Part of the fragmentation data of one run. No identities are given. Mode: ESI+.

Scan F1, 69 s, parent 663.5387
495.225,0.589 496.263,0.247 530.585,0.143 551.235,1.000 551.505,0.302 552.422,0.383 600.897,0.189 607.277,0.632 607.751,0.142 608.260,0.375

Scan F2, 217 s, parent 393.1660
216.037,0.327 267.972,0.068 278.928,0.091 300.053,1.000 301.015,0.081 301.352,0.092 314.931,0.054 349.772,0.071 361.057,0.251 375.061,0.240

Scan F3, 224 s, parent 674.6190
244.079,0.461 332.047,0.078 434.292,0.045 504.193,1.000 505.156,0.317 541.079,0.038 627.307,0.046 642.959,0.032 663.647,0.086

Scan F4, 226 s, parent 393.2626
199.990,0.275 216.022,0.184 261.022,0.179 268.241,1.000 269.022,0.351 319.969,0.320 328.116,0.462 335.053,0.985 349.147,0.274 365.334,0.235

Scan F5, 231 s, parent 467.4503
307.147,0.762 361.270,0.724 379.206,1.000 380.178,0.689 393.022,0.584 396.459,0.650 420.210,0.845 423.028,0.663 449.133,0.923 451.774,0.711

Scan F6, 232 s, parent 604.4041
197.066,0.048 227.064,0.047 261.101,0.059 326.089,0.144 342.143,0.070 360.143,0.079 443.214,0.037 461.250,0.131 489.132,1.000 490.198,0.277

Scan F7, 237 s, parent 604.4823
227.075,0.066 293.068,0.104 326.130,0.141 360.177,0.088 461.194,0.211 462.193,0.057 489.165,1.000 490.107,0.207 490.306,0.058 507.200,0.083

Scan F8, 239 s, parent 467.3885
223.024,0.659 263.116,0.659 267.023,0.729 365.809,0.481 422.147,0.537 423.147,0.658 439.397,0.728 450.002,1.000 451.080,0.810 456.960,0.579

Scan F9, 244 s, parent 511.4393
213.010,0.156 313.147,0.181 333.101,0.153 379.086,0.231 424.991,0.189 449.131,0.261 467.191,1.000 475.946,0.224 485.865,0.179 495.155,0.182

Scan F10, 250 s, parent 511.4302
213.102,0.553 398.109,0.818 403.053,0.758 447.709,0.560 453.743,0.633 467.208,0.796 475.054,0.558 485.272,1.000 485.991,0.626 507.928,0.735

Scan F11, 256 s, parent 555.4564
260.960,0.337 316.960,0.360 361.112,0.424 491.298,0.465 493.143,0.555 497.034,0.469 511.115,1.000 512.145,0.350 520.170,0.367 537.024,0.411

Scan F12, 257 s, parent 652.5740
197.133,0.031 227.035,0.067 244.073,0.807 245.080,0.168 409.226,0.126 410.211,0.037 440.185,1.000 441.166,0.238

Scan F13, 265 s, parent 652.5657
227.141,0.107 244.079,0.901 245.039,0.215 427.216,0.145 440.161,1.000 441.132,0.286 569.151,0.104 577.241,0.083 615.113,0.212 616.203,0.155

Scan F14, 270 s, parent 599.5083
500.742,0.322 527.026,0.399 538.166,0.314 540.142,0.418 551.925,0.326 552.143,0.293 555.227,1.000 565.007,0.301 574.366,0.457 580.147,0.346

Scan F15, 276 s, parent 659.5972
245.069,0.486 246.081,0.095 415.128,0.229 449.027,0.091 489.160,1.000 490.210,0.276 595.024,0.088 640.144,0.094 641.176,0.124 642.219,0.112

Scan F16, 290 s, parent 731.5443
226.070,0.551 244.132,0.690 245.131,0.216 470.299,0.233 488.173,1.000 489.249,0.346 581.155,0.244 668.335,0.236 676.986,0.294 708.823,0.594

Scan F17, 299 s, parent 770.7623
408.491,0.112 544.463,0.111 562.835,0.120 670.980,0.109 697.559,0.204 719.008,0.112 751.126,0.148 751.346,0.123 753.355,1.000 754.230,0.237

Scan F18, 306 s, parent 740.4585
342.117,0.559 480.105,0.512 513.866,0.474 639.084,0.469 696.928,0.539 708.068,0.512 720.455,0.842 721.990,0.694 722.952,0.618 723.452,1.000

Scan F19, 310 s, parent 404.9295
247.144,0.108 263.112,0.117 265.198,0.088 349.026,0.094 363.037,0.047 367.053,0.138 385.101,0.191 386.054,0.038 387.180,1.000 388.129,0.309

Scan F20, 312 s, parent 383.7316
293.117,0.048 311.172,0.139 329.192,0.457 330.157,0.091 347.171,1.000 348.190,0.257 364.122,0.088 365.152,0.409 366.156,0.105 367.162,0.109

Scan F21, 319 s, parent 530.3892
229.131,1.000 230.128,0.096 245.111,0.074 302.108,0.292 371.156,0.076 372.236,0.084 376.161,0.473 377.172,0.167 399.110,0.085 512.244,0.112

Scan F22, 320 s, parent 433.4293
160.074,0.333 169.033,0.032 189.067,0.106 217.059,1.000 218.045,0.137 302.105,0.456 303.123,0.060 415.085,0.053 416.168,0.034

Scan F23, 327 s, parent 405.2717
247.116,1.000 248.119,0.070 251.118,0.086 265.125,0.256 359.122,0.069 387.187,0.261 389.134,0.032

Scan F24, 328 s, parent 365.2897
187.155,0.056 189.117,0.066 204.111,0.032 293.113,0.053 311.196,0.151 312.188,0.037 329.152,0.627 330.186,0.175 347.169,1.000 348.135,0.206

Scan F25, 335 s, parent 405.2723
198.033,0.129 247.124,1.000 248.131,0.161 265.142,0.068 359.178,0.078 385.159,0.051 386.173,0.088 387.150,0.437 388.131,0.101 389.088,0.043

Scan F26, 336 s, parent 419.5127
307.032,0.034 324.029,0.055 325.035,0.034 362.091,0.164 363.074,1.000 364.076,0.189 403.150,0.043

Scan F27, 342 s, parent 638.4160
477.994,0.077 504.017,0.088 540.043,0.098 558.031,0.167 559.031,0.094 601.990,0.284 602.945,0.088 619.990,1.000 620.976,0.362 622.087,0.063

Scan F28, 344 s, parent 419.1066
357.162,0.094 361.082,0.199 362.091,0.444 363.092,1.000 364.075,0.204 389.157,0.525 399.175,0.494 400.117,0.145 401.054,0.251 402.109,0.087

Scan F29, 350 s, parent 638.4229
357.218,0.107 541.009,0.081 558.056,0.175 559.083,0.079 601.950,0.171 602.906,0.079 619.083,0.199 619.979,1.000 621.061,0.433 621.299,0.209

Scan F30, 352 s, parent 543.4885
305.083,0.153 463.068,0.542 463.965,0.183 483.995,0.116 506.822,0.116 509.091,0.123 513.131,0.131 525.037,1.000 526.055,0.337 527.097,0.133

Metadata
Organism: Fungi
MS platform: amaZon X
Preparation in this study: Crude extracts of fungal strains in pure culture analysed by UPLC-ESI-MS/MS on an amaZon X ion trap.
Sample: setting: root endosphere isolate; material: crude extract of pure fungal culture; method: UPLC-ESI-MS/MS, amaZon X
Study: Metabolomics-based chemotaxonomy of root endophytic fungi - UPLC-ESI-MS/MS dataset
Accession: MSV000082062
